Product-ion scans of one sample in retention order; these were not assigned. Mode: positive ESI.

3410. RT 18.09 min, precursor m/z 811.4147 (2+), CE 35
666.094 : 12; 680.057 : 54; 681.008 : 10; 722.305 : 7; 723.046 : 10; 727.638 : 4; 736.603 : 100; 737.488 : 23; 788.194 : 20; 788.978 : 3; 793.207 : 9; 794.012 : 4; 801.406 : 3; 802.062 : 5; 994.508 : 3; 1065.478 : 7; 1066.510 : 5; 1164.527 : 15; 1165.546 : 12; 1166.621 : 4; 1221.540 : 7; 1222.543 : 5

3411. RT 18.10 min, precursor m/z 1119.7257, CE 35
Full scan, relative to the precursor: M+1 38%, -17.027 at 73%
487.556 : 19; 513.295 : 33; 758.793 : 7; 811.495 : 17; 843.779 : 24; 874.138 : 25; 954.404 : 36; 1002.150 : 42; 1005.578 : 7; 1020.343 : 41; 1026.624 : 100; 1056.496 : 12; 1086.942 : 58; 1101.595 : 7

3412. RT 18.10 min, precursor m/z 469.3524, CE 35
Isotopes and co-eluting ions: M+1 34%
137.005 : 13; 181.231 : 26; 330.231 : 12; 337.982 : 12; 347.886 : 21; 357.238 : 12; 370.027 : 100; 399.145 : 21; 410.341 : 39; 412.300 : 13; 413.449 : 19; 415.216 : 19; 423.062 : 30; 425.130 : 39; 438.938 : 25; 451.232 : 40; 452.076 : 17; 453.927 : 31; 456.538 : 25; 457.987 : 27; 460.302 : 23; 461.316 : 15

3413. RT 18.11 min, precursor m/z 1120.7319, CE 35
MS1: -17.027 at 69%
459.363 : 5; 493.333 : 12; 766.990 : 8; 778.117 : 25; 789.770 : 31; 863.595 : 16; 878.022 : 31; 879.464 : 24; 890.039 : 21; 948.634 : 8; 964.638 : 9; 989.969 : 100; 994.300 : 18; 1007.360 : 4; 1008.164 : 21; 1013.937 : 19; 1077.407 : 12; 1078.079 : 9; 1084.146 : 20; 1092.601 : 13; 1093.542 : 43; 1101.905 : 14

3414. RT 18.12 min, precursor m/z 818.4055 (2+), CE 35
472.296 : 8; 571.338 : 6; 642.341 : 6; 665.805 : 13; 666.496 : 9; 680.007 : 46; 722.625 : 12; 727.648 : 5; 736.513 : 63; 743.955 : 8; 777.767 : 35; 778.506 : 20; 786.570 : 100; 801.121 : 19; 994.450 : 13; 1065.554 : 17; 1066.503 : 5; 1164.503 : 42; 1165.626 : 16; 1221.551 : 17; 1222.606 : 6; 1358.600 : 8

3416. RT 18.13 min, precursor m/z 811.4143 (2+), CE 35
665.805 : 5; 666.560 : 15; 679.919 : 24; 680.623 : 39; 722.948 : 19; 727.819 : 5; 728.636 : 4; 736.730 : 100; 737.473 : 32; 787.722 : 4; 788.503 : 19; 793.221 : 5; 794.027 : 8; 801.871 : 5; 995.516 : 4; 1065.470 : 6; 1066.421 : 6; 1164.596 : 13; 1165.568 : 14; 1166.629 : 5; 1221.621 : 6; 1222.640 : 8

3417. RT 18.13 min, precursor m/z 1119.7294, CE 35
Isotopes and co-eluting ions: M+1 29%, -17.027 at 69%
702.060 : 29; 736.948 : 100; 833.783 : 25; 877.199 : 24; 966.216 : 37; 985.863 : 69

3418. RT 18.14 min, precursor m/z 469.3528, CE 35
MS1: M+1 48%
208.089 : 30; 242.941 : 27; 270.115 : 25; 307.376 : 63; 308.329 : 30; 330.183 : 100; 348.047 : 53; 370.079 : 79; 374.696 : 27; 379.084 : 26; 385.292 : 34; 385.933 : 35; 410.228 : 62; 412.015 : 37; 415.313 : 37; 416.326 : 30; 425.174 : 49; 446.082 : 53; 451.115 : 35; 452.092 : 26; 454.432 : 42; 459.857 : 45

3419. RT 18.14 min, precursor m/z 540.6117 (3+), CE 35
266.558 : 23; 279.162 : 19; 312.175 : 35; 342.237 : 24; 347.416 : 24; 358.190 : 26; 359.339 : 17; 366.165 : 27; 375.730 : 16; 377.829 : 28; 419.098 : 40; 434.263 : 19; 450.369 : 29; 496.225 : 36; 498.867 : 22; 523.259 : 100; 582.926 : 35; 614.246 : 16; 671.725 : 38; 700.574 : 44; 710.292 : 23; 736.445 : 68

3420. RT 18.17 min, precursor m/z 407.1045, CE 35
145.193 : 1; 162.197 : 2; 175.049 : 4; 179.186 : 7; 202.897 : 4; 221.120 : 36; 244.141 : 8; 256.047 : 1; 259.115 : 12; 260.110 : 17; 261.061 : 27; 274.229 : 1; 278.029 : 100; 289.981 : 2; 308.165 : 3; 332.095 : 13; 388.997 : 7

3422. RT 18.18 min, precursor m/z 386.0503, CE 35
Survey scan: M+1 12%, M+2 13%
209.006 : 9; 240.022 : 9; 257.057 : 100; 310.936 : 11; 322.897 : 1; 368.121 : 2

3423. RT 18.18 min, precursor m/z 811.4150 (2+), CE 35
666.157 : 11; 680.213 : 47; 680.985 : 11; 722.765 : 11; 723.588 : 4; 727.984 : 5; 736.841 : 100; 737.989 : 5; 788.295 : 14; 788.965 : 5; 793.049 : 3; 793.856 : 5; 801.981 : 3; 994.397 : 3; 995.554 : 3; 1065.357 : 3; 1066.469 : 5; 1164.489 : 7; 1165.512 : 13; 1166.549 : 5; 1221.533 : 3; 1222.673 : 6

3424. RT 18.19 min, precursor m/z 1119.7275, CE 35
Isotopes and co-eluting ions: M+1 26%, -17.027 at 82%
485.130 : 37; 633.353 : 32; 652.451 : 44; 794.442 : 7; 1031.663 : 19; 1050.869 : 100

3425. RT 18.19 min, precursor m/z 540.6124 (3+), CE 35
292.469 : 20; 305.271 : 31; 358.215 : 18; 363.550 : 24; 377.301 : 13; 378.220 : 36; 385.822 : 24; 392.975 : 14; 419.115 : 100; 445.799 : 24; 447.964 : 23; 472.134 : 15; 478.025 : 19; 502.908 : 28; 512.347 : 15; 523.221 : 39; 526.887 : 23; 530.494 : 16; 531.980 : 14; 624.206 : 17; 679.810 : 13; 787.090 : 13

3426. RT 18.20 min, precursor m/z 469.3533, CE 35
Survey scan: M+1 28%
194.063 : 30; 275.109 : 22; 306.920 : 61; 308.115 : 43; 317.382 : 41; 318.229 : 61; 322.341 : 15; 324.221 : 14; 329.300 : 32; 330.093 : 100; 340.279 : 33; 347.892 : 75; 370.243 : 31; 379.727 : 42; 392.930 : 17; 394.223 : 15; 410.094 : 80; 413.168 : 21; 425.429 : 23; 451.227 : 47; 460.218 : 27; 461.022 : 59

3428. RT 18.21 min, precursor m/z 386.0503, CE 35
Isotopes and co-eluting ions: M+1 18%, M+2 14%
131.143 : 1; 143.040 : 1; 208.984 : 9; 240.015 : 8; 256.980 : 100; 293.081 : 1; 311.005 : 10; 368.061 : 2

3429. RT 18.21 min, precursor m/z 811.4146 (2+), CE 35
666.154 : 14; 667.012 : 4; 679.763 : 14; 680.453 : 45; 722.398 : 4; 723.068 : 13; 728.451 : 4; 736.305 : 24; 736.997 : 100; 788.286 : 17; 788.913 : 7; 793.242 : 7; 794.031 : 9; 994.481 : 4; 995.536 : 3; 1065.466 : 5; 1066.552 : 6; 1164.507 : 10; 1165.596 : 16; 1166.612 : 5; 1221.598 : 6; 1222.564 : 5

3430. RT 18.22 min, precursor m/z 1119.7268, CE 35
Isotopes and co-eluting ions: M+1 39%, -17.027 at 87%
440.232 : 43; 853.776 : 34; 865.463 : 100; 962.630 : 58; 1026.556 : 27; 1080.025 : 74; 1101.567 : 42

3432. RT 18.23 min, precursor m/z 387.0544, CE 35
154.171 : 1; 208.996 : 8; 210.064 : 8; 239.909 : 4; 240.969 : 9; 256.987 : 65; 258.010 : 100; 310.995 : 4; 312.071 : 15; 342.171 : 1; 368.967 : 4; 369.944 : 2

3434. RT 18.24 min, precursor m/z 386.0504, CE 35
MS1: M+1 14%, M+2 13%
209.083 : 9; 240.006 : 7; 257.082 : 100; 311.001 : 11; 368.073 : 2

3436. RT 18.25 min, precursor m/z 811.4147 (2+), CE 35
456.195 : 2; 665.949 : 6; 666.550 : 11; 680.164 : 52; 681.030 : 12; 722.659 : 14; 727.732 : 4; 736.666 : 100; 737.485 : 27; 788.250 : 15; 788.953 : 5; 793.603 : 12; 802.039 : 5; 994.545 : 3; 1065.423 : 7; 1066.465 : 5; 1164.551 : 13; 1165.588 : 15; 1166.625 : 4; 1221.684 : 6; 1222.606 : 7; 1223.665 : 2

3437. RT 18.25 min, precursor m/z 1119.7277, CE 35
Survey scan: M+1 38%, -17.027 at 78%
540.473 : 15; 612.644 : 18; 962.676 : 47; 963.730 : 45; 1080.172 : 100; 1102.489 : 10

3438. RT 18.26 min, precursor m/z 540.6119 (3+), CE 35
231.157 : 27; 292.231 : 26; 305.066 : 13; 345.271 : 12; 347.249 : 13; 376.421 : 13; 377.331 : 32; 378.185 : 100; 379.251 : 15; 407.398 : 14; 440.388 : 15; 466.252 : 20; 491.335 : 16; 496.231 : 14; 497.733 : 36; 518.299 : 12; 523.010 : 57; 548.409 : 14; 626.593 : 22; 696.181 : 22; 736.599 : 83; 844.127 : 14

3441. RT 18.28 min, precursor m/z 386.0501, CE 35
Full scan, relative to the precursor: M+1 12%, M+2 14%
154.113 : 1; 209.004 : 8; 240.026 : 8; 257.018 : 100; 292.951 : 1; 311.034 : 10; 368.174 : 2

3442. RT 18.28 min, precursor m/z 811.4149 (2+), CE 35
666.164 : 11; 667.003 : 3; 680.143 : 50; 680.896 : 7; 722.696 : 14; 723.569 : 3; 728.378 : 3; 736.639 : 100; 737.474 : 24; 787.985 : 8; 788.638 : 12; 793.197 : 5; 794.099 : 6; 801.649 : 5; 994.482 : 3; 1065.435 : 6; 1066.538 : 7; 1164.542 : 14; 1165.546 : 15; 1166.547 : 5; 1221.557 : 5; 1222.558 : 6

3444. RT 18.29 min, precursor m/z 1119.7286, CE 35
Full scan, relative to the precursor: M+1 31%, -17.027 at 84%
339.214 : 41; 394.280 : 48; 554.330 : 37; 780.917 : 11; 921.243 : 65; 957.447 : 60; 1020.406 : 100; 1101.641 : 40

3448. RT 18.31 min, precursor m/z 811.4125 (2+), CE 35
665.839 : 11; 666.562 : 12; 679.816 : 37; 680.485 : 48; 722.645 : 19; 723.591 : 5; 727.981 : 8; 736.329 : 79; 737.039 : 100; 788.139 : 27; 788.905 : 6; 793.148 : 13; 793.830 : 6; 801.687 : 8; 994.493 : 6; 1065.481 : 10; 1066.511 : 7; 1164.504 : 21; 1165.600 : 15; 1166.519 : 4; 1221.560 : 8; 1222.579 : 8

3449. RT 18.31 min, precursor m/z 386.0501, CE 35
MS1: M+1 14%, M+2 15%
209.057 : 9; 239.947 : 9; 256.909 : 100; 293.045 : 1; 311.088 : 10; 368.106 : 2

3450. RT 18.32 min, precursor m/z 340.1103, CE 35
119.135 : 3; 120.147 : 3; 147.108 : 93; 148.097 : 100; 211.137 : 1; 266.318 : 1; 299.114 : 1; 308.280 : 1; 321.975 : 3; 323.106 : 1

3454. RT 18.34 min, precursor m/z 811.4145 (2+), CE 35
666.181 : 12; 666.986 : 3; 680.168 : 52; 681.026 : 15; 722.760 : 15; 728.079 : 5; 736.691 : 100; 737.487 : 28; 787.808 : 3; 788.494 : 17; 793.186 : 6; 794.006 : 7; 801.901 : 8; 994.500 : 3; 995.521 : 3; 1065.531 : 5; 1066.527 : 6; 1164.521 : 13; 1165.531 : 16; 1166.581 : 4; 1221.636 : 6; 1222.583 : 7

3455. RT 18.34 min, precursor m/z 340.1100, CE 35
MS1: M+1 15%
120.058 : 3; 147.071 : 90; 148.131 : 100; 266.238 : 3; 299.194 : 1; 322.241 : 5

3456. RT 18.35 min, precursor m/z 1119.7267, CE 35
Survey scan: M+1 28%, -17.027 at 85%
746.480 : 61; 762.753 : 26; 833.576 : 44; 956.643 : 56; 960.543 : 25; 1086.977 : 100

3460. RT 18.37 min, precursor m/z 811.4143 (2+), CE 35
666.239 : 11; 667.000 : 3; 680.136 : 44; 680.981 : 11; 722.685 : 11; 723.475 : 3; 727.692 : 5; 736.671 : 100; 737.625 : 14; 788.167 : 17; 789.132 : 7; 793.118 : 6; 793.952 : 6; 801.724 : 4; 994.459 : 3; 1065.490 : 5; 1066.498 : 5; 1164.643 : 13; 1165.635 : 14; 1166.583 : 3; 1221.537 : 5; 1222.625 : 7

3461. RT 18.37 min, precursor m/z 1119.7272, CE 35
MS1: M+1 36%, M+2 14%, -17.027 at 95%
715.261 : 12; 767.166 : 13; 862.416 : 19; 895.323 : 25; 980.770 : 23; 1014.403 : 52; 1086.941 : 37; 1091.596 : 55; 1099.774 : 100; 1101.357 : 14

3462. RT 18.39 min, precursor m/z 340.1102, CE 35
147.078 : 79; 148.165 : 100; 210.985 : 2; 317.976 : 1; 322.013 : 5

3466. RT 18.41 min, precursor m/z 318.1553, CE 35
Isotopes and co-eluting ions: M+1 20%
144.075 : 33; 157.182 : 20; 158.140 : 52; 175.125 : 100; 201.144 : 5; 239.178 : 3; 240.247 : 3; 258.264 : 28; 259.158 : 4; 272.170 : 2; 282.986 : 2; 300.172 : 92; 301.240 : 88

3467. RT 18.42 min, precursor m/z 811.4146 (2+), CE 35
666.131 : 11; 667.031 : 4; 680.169 : 53; 680.940 : 13; 722.677 : 17; 727.727 : 4; 736.282 : 40; 736.962 : 100; 737.840 : 8; 788.150 : 19; 788.966 : 7; 793.452 : 10; 801.858 : 10; 994.448 : 4; 995.432 : 4; 1065.536 : 7; 1066.459 : 6; 1164.519 : 17; 1165.494 : 15; 1166.508 : 4; 1221.590 : 5; 1222.680 : 7

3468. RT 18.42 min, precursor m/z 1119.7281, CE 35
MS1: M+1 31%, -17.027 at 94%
478.473 : 9; 553.151 : 27; 704.550 : 48; 783.234 : 19; 857.830 : 18; 1027.785 : 57; 1043.825 : 100; 1046.383 : 8

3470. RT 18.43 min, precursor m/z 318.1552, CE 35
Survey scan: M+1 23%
139.180 : 3; 140.070 : 1; 157.113 : 20; 158.115 : 61; 201.158 : 8; 239.200 : 3; 240.253 : 3; 256.063 : 1; 258.192 : 24; 259.198 : 5; 283.099 : 3; 284.006 : 1; 300.179 : 100; 301.239 : 89

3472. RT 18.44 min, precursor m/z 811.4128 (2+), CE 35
665.923 : 6; 666.568 : 7; 680.143 : 43; 681.018 : 11; 722.787 : 11; 723.599 : 3; 727.792 : 3; 728.587 : 4; 736.709 : 100; 737.487 : 26; 788.231 : 17; 789.060 : 7; 793.120 : 3; 793.838 : 5; 801.713 : 3; 1065.524 : 4; 1066.530 : 7; 1164.579 : 12; 1165.556 : 14; 1166.525 : 5; 1221.580 : 4; 1222.592 : 6

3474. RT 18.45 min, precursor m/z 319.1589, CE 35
130.144 : 2; 139.175 : 3; 144.116 : 30; 145.131 : 7; 157.189 : 20; 158.173 : 60; 159.194 : 9; 175.144 : 96; 201.138 : 6; 202.244 : 2; 239.202 : 2; 240.256 : 4; 258.105 : 21; 259.186 : 13; 260.173 : 1; 283.178 : 2; 284.213 : 3; 300.133 : 76; 301.116 : 100; 302.143 : 32

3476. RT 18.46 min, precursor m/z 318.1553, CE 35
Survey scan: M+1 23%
116.152 : 2; 130.122 : 2; 144.082 : 30; 157.103 : 19; 158.175 : 65; 161.104 : 1; 175.153 : 100; 201.181 : 5; 239.249 : 4; 240.207 : 3; 256.050 : 1; 257.320 : 2; 258.165 : 27; 259.214 : 5; 272.234 : 1; 283.121 : 4; 284.076 : 2; 300.187 : 100; 301.160 : 88

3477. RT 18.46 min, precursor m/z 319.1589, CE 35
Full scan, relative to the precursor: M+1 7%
112.127 : 4; 114.147 : 1; 130.161 : 2; 139.176 : 4; 144.049 : 29; 145.144 : 9; 157.193 : 21; 158.151 : 61; 175.131 : 100; 201.209 : 4; 239.128 : 2; 240.252 : 5; 241.252 : 2; 258.086 : 21; 259.152 : 15; 260.248 : 3; 272.218 : 1; 283.162 : 2; 284.107 : 2; 300.239 : 76; 301.179 : 100; 302.224 : 41

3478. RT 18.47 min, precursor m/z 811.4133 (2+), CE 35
538.260 : 2; 666.151 : 12; 666.982 : 3; 679.900 : 29; 680.609 : 29; 722.787 : 13; 723.618 : 2; 736.584 : 100; 737.484 : 21; 788.105 : 20; 788.975 : 4; 793.214 : 10; 793.952 : 4; 801.791 : 5; 994.378 : 3; 1065.468 : 8; 1066.541 : 5; 1164.473 : 15; 1165.533 : 12; 1166.593 : 3; 1221.580 : 7; 1222.588 : 5

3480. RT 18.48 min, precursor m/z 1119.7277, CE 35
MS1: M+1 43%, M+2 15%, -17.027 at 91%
381.257 : 100; 521.313 : 43; 545.405 : 23; 557.983 : 54; 765.125 : 84; 950.472 : 11

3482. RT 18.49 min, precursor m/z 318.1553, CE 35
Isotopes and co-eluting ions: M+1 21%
140.185 : 2; 144.087 : 35; 158.187 : 50; 175.106 : 100; 201.208 : 6; 239.044 : 2; 240.201 : 4; 255.927 : 1; 257.263 : 2; 258.131 : 26; 259.201 : 3; 283.172 : 3; 284.243 : 2; 300.171 : 97; 301.204 : 78

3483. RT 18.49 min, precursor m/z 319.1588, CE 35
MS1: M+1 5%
116.145 : 2; 139.091 : 3; 144.125 : 23; 157.164 : 16; 158.151 : 52; 159.206 : 14; 175.158 : 75; 201.148 : 4; 240.206 : 2; 241.129 : 2; 258.238 : 14; 259.171 : 19; 260.122 : 2; 284.144 : 2; 300.163 : 42; 301.148 : 100; 302.125 : 51

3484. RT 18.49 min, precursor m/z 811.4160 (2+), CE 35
665.833 : 6; 666.646 : 7; 680.071 : 46; 680.922 : 8; 722.691 : 10; 723.453 : 4; 727.889 : 5; 736.591 : 100; 737.440 : 19; 788.114 : 16; 788.855 : 4; 793.156 : 5; 793.928 : 5; 801.769 : 6; 994.391 : 4; 1065.480 : 7; 1066.504 : 5; 1164.549 : 17; 1165.557 : 11; 1166.530 : 5; 1221.599 : 6; 1222.599 : 5

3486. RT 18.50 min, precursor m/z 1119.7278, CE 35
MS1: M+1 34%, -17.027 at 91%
406.404 : 21; 520.395 : 18; 794.902 : 28; 984.991 : 28; 997.232 : 100

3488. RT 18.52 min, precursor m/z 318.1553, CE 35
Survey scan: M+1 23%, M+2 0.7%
144.100 : 33; 157.149 : 20; 175.122 : 100; 201.136 : 4; 239.119 : 3; 240.249 : 4; 257.123 : 2; 258.113 : 28; 259.110 : 4; 272.256 : 2; 283.270 : 3; 284.100 : 2; 300.154 : 88; 301.118 : 77

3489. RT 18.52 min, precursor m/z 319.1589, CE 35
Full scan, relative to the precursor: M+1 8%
112.138 : 4; 140.174 : 1; 144.107 : 29; 145.142 : 7; 157.174 : 22; 158.129 : 60; 159.209 : 7; 161.166 : 2; 175.162 : 100; 176.203 : 12; 201.177 : 5; 239.234 : 3; 240.170 : 4; 241.213 : 1; 258.182 : 26; 259.197 : 10; 283.115 : 2; 284.151 : 2; 300.162 : 83; 301.145 : 99; 302.142 : 22

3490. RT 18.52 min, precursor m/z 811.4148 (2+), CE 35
666.179 : 11; 666.989 : 3; 680.157 : 46; 680.872 : 14; 681.548 : 3; 722.743 : 12; 723.483 : 5; 727.711 : 4; 728.461 : 3; 736.715 : 100; 737.537 : 23; 788.273 : 19; 788.912 : 6; 793.633 : 9; 801.784 : 4; 1065.449 : 6; 1066.497 : 8; 1164.510 : 12; 1165.567 : 19; 1166.611 : 5; 1221.497 : 4; 1222.614 : 8

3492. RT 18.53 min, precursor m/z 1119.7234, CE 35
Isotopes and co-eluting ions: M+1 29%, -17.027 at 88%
573.834 : 53; 649.942 : 51; 906.354 : 49; 913.329 : 100; 987.237 : 77; 1005.262 : 31; 1021.533 : 57; 1064.163 : 37

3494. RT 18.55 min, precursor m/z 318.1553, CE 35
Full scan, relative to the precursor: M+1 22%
116.107 : 2; 130.061 : 2; 140.080 : 1; 144.162 : 29; 157.173 : 23; 158.137 : 53; 161.163 : 1; 175.141 : 100; 201.236 : 5; 239.247 : 2; 240.243 : 5; 258.081 : 23; 259.246 : 2; 283.166 : 2; 284.244 : 2; 300.200 : 87; 301.171 : 76

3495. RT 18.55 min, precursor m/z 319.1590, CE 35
112.154 : 3; 113.084 : 1; 144.098 : 26; 145.106 : 8; 157.202 : 22; 158.170 : 62; 159.208 : 13; 175.145 : 100; 201.254 : 5; 202.188 : 2; 239.197 : 2; 240.238 : 5; 241.233 : 2; 258.135 : 21; 259.142 : 14; 260.225 : 1; 272.228 : 1; 283.261 : 2; 284.154 : 2; 300.235 : 67; 301.205 : 96; 302.206 : 42

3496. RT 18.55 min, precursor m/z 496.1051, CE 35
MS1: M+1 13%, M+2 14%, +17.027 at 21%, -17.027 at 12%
166.097 : 3; 269.245 : 5; 316.333 : 3; 331.737 : 2; 349.278 : 5; 363.911 : 2; 366.123 : 8; 375.293 : 8; 377.282 : 3; 378.294 : 9; 384.216 : 3; 399.249 : 18; 417.462 : 10; 432.164 : 2; 436.323 : 1; 450.017 : 11; 460.175 : 3; 464.910 : 4; 468.131 : 6; 477.363 : 14; 478.431 : 29; 479.178 : 100

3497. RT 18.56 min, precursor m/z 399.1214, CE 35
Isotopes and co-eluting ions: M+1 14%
160.189 : 27; 202.142 : 1; 237.035 : 100; 279.056 : 3; 382.049 : 2

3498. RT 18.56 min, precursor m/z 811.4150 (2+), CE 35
666.179 : 12; 667.078 : 3; 680.137 : 48; 680.963 : 11; 722.720 : 14; 727.659 : 5; 728.458 : 3; 736.626 : 100; 737.526 : 25; 787.865 : 8; 788.561 : 17; 793.172 : 5; 793.991 : 6; 802.077 : 4; 995.499 : 4; 1065.464 : 6; 1066.466 : 6; 1164.562 : 14; 1165.534 : 14; 1166.542 : 4; 1221.552 : 5; 1222.642 : 7

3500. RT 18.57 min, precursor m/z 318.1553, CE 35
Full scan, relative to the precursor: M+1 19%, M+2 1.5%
116.029 : 2; 130.104 : 1; 140.168 : 1; 144.148 : 31; 157.120 : 23; 158.105 : 65; 175.200 : 100; 201.234 : 6; 239.169 : 4; 240.145 : 5; 258.146 : 25; 259.243 : 3; 283.200 : 3; 284.197 : 2; 300.161 : 97; 301.144 : 82

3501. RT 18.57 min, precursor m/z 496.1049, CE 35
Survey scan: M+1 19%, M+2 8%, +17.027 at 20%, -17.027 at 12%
174.154 : 4; 271.300 : 5; 290.364 : 5; 310.008 : 13; 319.812 : 4; 331.153 : 4; 334.030 : 15; 363.127 : 4; 364.114 : 7; 365.388 : 9; 373.896 : 4; 375.010 : 7; 399.022 : 68; 432.330 : 7; 434.382 : 6; 439.914 : 6; 449.926 : 10; 460.219 : 7; 468.411 : 8; 478.073 : 48; 479.096 : 100; 488.901 : 4

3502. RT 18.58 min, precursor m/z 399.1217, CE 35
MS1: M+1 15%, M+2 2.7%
160.129 : 25; 237.057 : 100; 279.126 : 3; 345.183 : 1; 381.047 : 1; 382.085 : 2

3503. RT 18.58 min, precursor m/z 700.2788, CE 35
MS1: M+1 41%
203.256 : 4; 211.220 : 4; 217.051 : 4; 235.154 : 74; 289.031 : 4; 290.855 : 8; 295.070 : 4; 311.195 : 4; 323.015 : 9; 341.047 : 100; 358.411 : 5; 359.156 : 20; 391.197 : 9; 518.961 : 6; 519.856 : 10; 520.583 : 15; 542.636 : 8; 594.541 : 5; 654.750 : 8; 681.458 : 7; 682.332 : 15; 683.083 : 7

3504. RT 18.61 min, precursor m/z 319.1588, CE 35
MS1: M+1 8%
114.095 : 2; 139.158 : 2; 144.114 : 26; 145.169 : 7; 157.156 : 20; 158.152 : 61; 159.140 : 9; 175.114 : 96; 176.116 : 17; 201.152 : 6; 239.131 : 2; 240.139 : 5; 241.207 : 2; 258.124 : 22; 259.163 : 13; 260.137 : 2; 283.181 : 2; 284.184 : 2; 300.165 : 76; 301.149 : 100; 302.105 : 32

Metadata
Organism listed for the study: Brassica oleracea var. capitata
Mass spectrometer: LTQ-FT (Thermo Fisher Scientific)
Sample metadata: cultivar: Kinkei201gou; tissue: leaf; organism: Brassica oleracea var. capitata
Title: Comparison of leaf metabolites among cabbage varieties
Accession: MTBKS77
